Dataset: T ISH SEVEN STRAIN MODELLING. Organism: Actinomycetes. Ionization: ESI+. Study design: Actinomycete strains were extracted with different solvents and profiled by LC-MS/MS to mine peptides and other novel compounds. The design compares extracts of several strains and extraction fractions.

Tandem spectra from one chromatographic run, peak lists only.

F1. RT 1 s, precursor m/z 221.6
strong (>30%): 196.7 202.1 221.6
medium (5-30%): 73.6 73.6 83.0 87.4 196.6 196.6 196.8 202.0 202.1 202.2 202.2

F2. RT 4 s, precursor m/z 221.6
strong (>30%): 196.7 202.1 221.6
medium (5-30%): 73.6 83.0 87.4 196.6 196.6 196.7 196.8 202.0 202.2 221.6
weak (<5%): 184.0

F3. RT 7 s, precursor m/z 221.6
strong (>30%): 196.7 202.1 221.6
medium (5-30%): 73.6 83.0 87.4 196.6 196.6 196.7 196.8 202.0 202.2
weak (<5%): 87.4 196.7

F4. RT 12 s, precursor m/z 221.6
strong (>30%): 196.7 202.1 221.6
medium (5-30%): 73.6 87.4 196.6 196.8 202.0 202.2
weak (<5%): 62.7 83.0 106.7 107.3 194.2

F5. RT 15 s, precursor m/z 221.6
strong (>30%): 196.7 202.1 221.6
medium (5-30%): 73.6 87.4 196.6 196.8 202.0 202.2
weak (<5%): 53.4 76.6 83.0 178.0 183.8

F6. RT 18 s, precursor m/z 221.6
strong (>30%): 196.7 202.1 221.6
medium (5-30%): 73.6 73.6 83.0 87.4 196.6 196.6 196.8 202.0 202.2
weak (<5%): 87.4 196.7

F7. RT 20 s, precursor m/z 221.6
strong (>30%): 196.7 202.1 221.6
medium (5-30%): 73.6 83.0 87.4 196.6 196.6 196.7 196.8 202.0 202.2
weak (<5%): 87.4 196.6

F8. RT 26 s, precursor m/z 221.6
strong (>30%): 196.7 202.1 221.6
medium (5-30%): 73.6 83.0 87.4 196.6 196.8
weak (<5%): 54.8 108.5 119.2 152.9 201.7 210.8

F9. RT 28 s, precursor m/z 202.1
strong (>30%): 73.6 196.7 202.1
medium (5-30%): 55.4 83.0 87.4 87.4 87.4 196.6 196.6 196.7 196.8 202.0 202.2

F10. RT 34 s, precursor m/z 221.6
strong (>30%): 196.7 202.1 221.6
medium (5-30%): 73.6 73.6 83.0 87.4 196.6 196.6 196.7 196.8 202.0 202.2
weak (<5%): 202.1

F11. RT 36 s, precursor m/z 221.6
strong (>30%): 196.7 202.1 221.6
medium (5-30%): 73.6 83.0 87.4 196.6 196.6 196.7 196.8 202.0 202.2
weak (<5%): 73.6 202.1

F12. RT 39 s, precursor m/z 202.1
strong (>30%): 55.4 196.7 202.1
medium (5-30%): 73.6 73.6 73.6 83.0 87.4 196.6 196.6 196.7 196.8 202.0 202.2
